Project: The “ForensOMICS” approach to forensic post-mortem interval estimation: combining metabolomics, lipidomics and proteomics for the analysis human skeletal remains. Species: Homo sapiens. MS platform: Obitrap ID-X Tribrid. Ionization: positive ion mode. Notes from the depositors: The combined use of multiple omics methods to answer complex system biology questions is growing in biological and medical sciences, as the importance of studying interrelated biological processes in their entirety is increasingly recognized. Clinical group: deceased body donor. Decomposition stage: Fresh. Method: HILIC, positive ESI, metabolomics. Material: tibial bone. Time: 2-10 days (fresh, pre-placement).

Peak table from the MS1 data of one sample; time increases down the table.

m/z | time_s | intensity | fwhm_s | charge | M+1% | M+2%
755.5289 | 234 | 3.6e5 | 21 | - | - | -
814.0724 | 234 | 3.4e5 | 11 | - | - | -
226.1178 | 234 | 3.0e5 | 11 | - | - | -
665.4173 | 234 | 2.5e5 | 16 | - | - | -
777.5420 | 234 | 2.5e5 | 20 | 2 | 77 | -
687.4304 | 234 | 2.3e5 | 8 | 2 | 59 | -
816.6380 | 234 | 2.3e5 | 18 | - | - | -
326.3771 | 234 | 2.3e5 | 36 | - | - | -
857.5963 | 234 | 2.2e5 | 13 | 2 | 85 | -
646.4669 | 234 | 2.2e5 | 4 | - | - | -
992.7422 | 234 | 2.0e5 | 7 | - | - | -
709.9452 | 234 | 1.9e5 | 5 | - | - | -
712.5062 | 234 | 1.8e5 | 10 | - | - | -
800.0565 | 234 | 1.7e5 | 13 | - | - | -
832.6330 | 234 | 1.7e5 | 3 | 1 | 38 | -
483.3754 | 234 | 1.7e5 | 11 | - | - | -
270.1438 | 234 | 1.6e5 | 5 | - | - | -
705.0101 | 234 | 1.5e5 | 14 | - | - | -
721.5047 | 234 | 1.3e5 | 7 | 1 | 39 | -
949.7196 | 234 | 1.3e5 | 7 | - | - | -
482.4040 | 234 | 1.2e5 | 25 | 1 | 33 | -
727.0231 | 234 | 1.2e5 | 17 | - | - | -
901.6228 | 234 | 1.0e5 | 13 | - | - | -
568.7331 | 234 | 1.0e5 | 12 | - | - | -
508.6587 | 234 | 9.1e4 | 24 | - | - | -
371.2271 | 234 | 9.0e4 | 11 | - | - | -
656.5294 | 234 | 9.0e4 | 7 | - | - | -
866.0951 | 234 | 8.9e4 | 8 | - | - | -
844.0818 | 234 | 8.3e4 | 7 | - | - | -
415.2654 | 234 | 7.2e4 | 9 | - | - | -
468.3884 | 234 | 7.0e4 | 17 | - | - | -
365.1793 | 234 | 6.9e4 | 8 | - | - | -
540.4453 | 234 | 6.6e4 | 4 | - | - | -
345.2306 | 234 | 6.6e4 | 13 | - | - | -
921.6886 | 234 | 6.5e4 | 17 | - | - | -
299.1702 | 234 | 6.4e4 | 6 | - | - | -
428.2609 | 234 | 6.3e4 | 8 | - | - | -
710.4466 | 234 | 6.1e4 | 11 | - | - | -
666.4667 | 234 | 6.0e4 | 14 | - | - | -
252.1333 | 234 | 5.8e4 | 6 | - | - | -
789.6109 | 234 | 5.6e4 | 14 | - | - | -
848.5132 | 234 | 5.6e4 | 16 | - | - | -
906.6955 | 234 | 5.6e4 | 8 | - | - | -
665.7943 | 234 | 5.6e4 | 5 | - | - | -
887.6066 | 234 | 5.5e4 | 6 | - | - | -
209.0914 | 235 | 2.0e5 | 6 | - | - | -
112.0613 | 235 | 8.5e4 | 6 | - | - | -
578.4121 | 236 | 1.0e5 | 16 | - | - | -
157.0966 | 236 | 9.0e4 | 6 | - | - | -
343.1370 | 236 | 7.0e4 | 6 | - | - | -
506.2212 | 236 | 5.6e4 | 11 | - | - | -
113.0705 | 236 | 2.9e5 | 2 | - | - | -
201.1227 | 236 | 2.8e5 | 4 | - | - | -
183.0757 | 236 | 2.3e5 | 5 | - | - | -
608.3835 | 236 | 2.3e5 | 19 | - | - | -
146.1170 | 236 | 2.3e5 | 4 | - | - | -
457.2398 | 236 | 1.6e5 | 5 | - | - | -
125.1068 | 236 | 1.4e5 | 6 | - | - | -
814.5735 | 236 | 1.3e5 | 14 | - | - | -
182.0917 | 236 | 1.2e5 | 5 | - | - | -
533.3390 | 236 | 1.0e5 | 3 | 2 | 55 | -
139.0497 | 236 | 1.0e5 | 5 | - | - | -
296.1213 | 236 | 1.0e5 | 9 | - | - | -
879.6093 | 236 | 9.7e4 | 16 | - | - | -
819.5092 | 236 | 8.6e4 | 3 | - | - | -
568.4768 | 236 | 8.0e4 | 5 | - | - | -
248.0997 | 236 | 7.8e4 | 5 | - | - | -
245.0946 | 236 | 7.3e4 | 4 | - | - | -
651.1196 | 236 | 6.7e4 | 18 | 3 | 79 | -
238.0581 | 236 | 5.9e4 | 6 | - | - | -
792.0593 | 237 | 4.1e5 | 25 | - | - | -
174.0867 | 237 | 3.7e5 | 3 | - | - | -
251.0994 | 237 | 3.3e5 | 6 | - | - | -
200.1023 | 237 | 2.5e5 | 5 | - | - | -
344.1922 | 237 | 2.2e5 | 5 | - | - | -
396.2234 | 237 | 2.2e5 | 5 | 1 | 22 | -
537.6750 | 237 | 2.0e5 | 3 | - | - | -
378.1762 | 237 | 1.9e5 | 5 | - | - | -
792.5608 | 237 | 1.8e5 | 18 | - | - | -
298.1388 | 237 | 1.7e5 | 5 | - | - | -
418.2055 | 237 | 1.6e5 | 5 | - | - | -
799.5549 | 237 | 1.6e5 | 13 | - | - | -
353.1811 | 237 | 1.6e5 | 10 | - | - | -
436.2160 | 237 | 1.4e5 | 5 | - | - | -
444.2443 | 237 | 1.3e5 | 4 | - | - | -
320.1207 | 237 | 1.3e5 | 4 | - | - | -
256.1283 | 237 | 1.2e5 | 9 | - | - | -
731.9579 | 237 | 1.2e5 | 7 | - | - | -
558.4154 | 237 | 1.2e5 | 29 | - | - | -
307.1386 | 237 | 1.2e5 | 6 | - | - | -
493.9836 | 237 | 1.2e5 | 4 | - | - | -
418.1690 | 237 | 1.1e5 | 4 | - | - | -
141.0653 | 237 | 9.7e4 | 6 | - | - | -
356.1921 | 237 | 9.6e4 | 5 | - | - | -
185.0914 | 237 | 9.5e4 | 8 | - | - | -
155.0810 | 237 | 9.5e4 | 5 | - | - | -
565.3593 | 237 | 9.1e4 | 10 | - | - | -
402.2454 | 237 | 9.1e4 | 5 | - | - | -
211.1070 | 237 | 8.5e4 | 5 | - | - | -
365.1429 | 237 | 8.5e4 | 6 | - | - | -
309.1047 | 237 | 8.4e4 | 6 | - | - | -
337.1474 | 237 | 8.2e4 | 7 | - | - | -
287.1229 | 237 | 8.2e4 | 6 | - | - | -
256.1647 | 237 | 7.6e4 | 5 | - | - | -
228.1586 | 237 | 7.0e4 | 8 | - | - | -
429.2449 | 237 | 6.8e4 | 6 | - | - | -
484.2391 | 237 | 6.2e4 | 6 | - | - | -
140.0701 | 237 | 6.2e4 | 5 | - | - | -
842.0226 | 237 | 6.2e4 | 10 | - | - | -
382.1482 | 237 | 5.8e4 | 3 | - | - | -
266.1854 | 237 | 5.7e4 | 3 | - | - | -
173.4616 | 237 | 2.8e5 | 3 | - | - | -
300.1908 | 237 | 1.3e5 | 4 | - | - | -
242.1127 | 237 | 1.2e5 | 31 | - | - | -
479.3084 | 237 | 1.1e5 | 6 | - | - | -
361.1088 | 237 | 1.0e5 | 5 | - | - | -
426.1977 | 237 | 9.1e4 | 5 | - | - | -
514.3891 | 237 | 7.9e4 | 9 | - | - | -
433.2052 | 237 | 7.0e4 | 8 | - | - | -
529.2969 | 237 | 6.7e4 | 4 | - | - | -
414.2337 | 237 | 6.5e4 | 5 | - | - | -
451.2276 | 237 | 6.2e4 | 6 | - | - | -
201.1591 | 239 | 4.0e5 | 5 | - | - | -
113.0705 | 239 | 2.8e5 | 3 | - | - | -
181.0577 | 239 | 1.2e5 | 5 | - | - | -
280.1260 | 239 | 1.2e5 | 5 | - | - | -
240.1334 | 239 | 8.0e4 | 6 | - | - | -
355.1968 | 239 | 6.3e4 | 7 | - | - | -
266.1102 | 239 | 3.5e5 | 9 | - | - | -
228.1335 | 239 | 2.7e5 | 5 | - | - | -
250.1154 | 239 | 1.8e5 | 5 | - | - | -
140.0524 | 239 | 1.6e5 | 4 | - | - | -
526.4297 | 239 | 1.4e5 | 6 | - | - | -
522.9994 | 239 | 1.4e5 | 7 | - | - | -
198.1230 | 239 | 1.2e5 | 5 | - | - | -
295.1368 | 239 | 1.1e5 | 4 | - | - | -
121.0392 | 239 | 1.0e5 | 5 | - | - | -
477.3088 | 239 | 1.0e5 | 15 | - | - | -
445.2872 | 239 | 9.2e4 | 10 | - | - | -
341.1811 | 239 | 9.0e4 | 5 | - | - | -
203.0396 | 239 | 8.1e4 | 8 | - | - | -
367.1778 | 239 | 8.0e4 | 5 | - | - | -
616.9577 | 239 | 7.8e4 | 16 | - | - | -
210.0844 | 239 | 7.6e4 | 5 | - | - | -
363.1633 | 239 | 7.2e4 | 6 | - | - | -
332.3302 | 239 | 7.2e4 | 25 | - | - | -
924.1366 | 239 | 7.2e4 | 12 | - | - | -
220.1051 | 239 | 7.1e4 | 3 | - | - | -
740.4617 | 239 | 6.5e4 | 10 | - | - | -
199.1071 | 239 | 6.0e4 | 13 | - | - | -
181.0965 | 239 | 6.0e4 | 10 | - | - | -
407.1897 | 239 | 5.7e4 | 7 | - | - | -
822.5704 | 239 | 5.7e4 | 12 | - | - | -
382.2080 | 241 | 9.6e4 | 7 | - | - | -
226.0678 | 241 | 7.0e4 | 7 | - | - | -
103.0992 | 242 | 1.6e5 | 4 | - | - | -
599.8797 | 242 | 9.2e4 | 10 | - | - | -
594.4435 | 243 | 3.2e5 | 13 | - | - | -
293.2425 | 243 | 2.8e5 | 5 | 1 | 27 | -
836.5865 | 243 | 1.7e5 | 2 | - | - | -
764.5465 | 243 | 1.7e5 | 4 | - | - | -
523.3339 | 243 | 1.6e5 | 3 | - | - | -
660.9840 | 243 | 1.6e5 | 3 | - | - | -
902.1231 | 243 | 1.5e5 | 2 | - | - | -
993.7450 | 243 | 1.5e5 | 2 | - | - | -
861.6667 | 243 | 1.5e5 | 6 | - | - | -
180.0873 | 243 | 1.5e5 | 5 | - | - | -
788.6060 | 243 | 1.5e5 | 3 | - | - | -
876.6588 | 243 | 1.4e5 | 20 | 1 | 67 | -
511.3264 | 243 | 1.2e5 | 4 | - | - | -
577.3649 | 243 | 1.2e5 | 21 | - | - | -
923.6353 | 243 | 1.1e5 | 3 | - | - | -
401.2614 | 243 | 1.1e5 | 5 | - | - | -
607.7614 | 243 | 1.0e5 | 2 | - | - | -
666.4202 | 243 | 1.0e5 | 4 | - | - | -
797.4942 | 243 | 1.0e5 | 3 | - | - | -
512.4140 | 243 | 9.1e4 | 6 | - | - | -
863.5330 | 243 | 7.8e4 | 2 | - | - | -
415.2178 | 243 | 7.7e4 | 5 | - | - | -
804.4856 | 243 | 7.0e4 | 4 | - | - | -
641.5377 | 243 | 6.9e4 | 5 | - | - | -
666.1297 | 243 | 6.4e4 | 4 | - | - | -
641.7758 | 243 | 6.3e4 | 2 | - | - | -
688.4329 | 243 | 6.0e4 | 22 | - | - | -
327.3804 | 243 | 5.9e4 | 3 | - | - | -
114.0543 | 244 | 1.4e5 | 2 | - | - | -
651.4543 | 244 | 7.2e4 | 5 | - | - | -
130.0885 | 244 | 2.8e5 | 5 | - | - | -
494.8107 | 244 | 2.8e5 | 2 | - | - | -
555.3122 | 244 | 1.6e5 | 5 | - | - | -
964.7115 | 244 | 1.4e5 | 7 | - | - | -
820.0097 | 244 | 8.9e4 | 8 | - | - | -
471.7945 | 244 | 8.5e4 | 10 | - | - | -
597.7487 | 244 | 8.4e4 | 5 | - | - | -
685.5638 | 244 | 8.3e4 | 5 | - | - | -
453.7844 | 244 | 7.6e4 | 6 | - | - | -
627.1003 | 244 | 6.9e4 | 5 | - | - | -
757.0337 | 244 | 6.7e4 | 24 | - | - | -
359.1913 | 244 | 6.5e4 | 9 | - | - | -
732.4598 | 244 | 6.3e4 | 12 | - | - | -
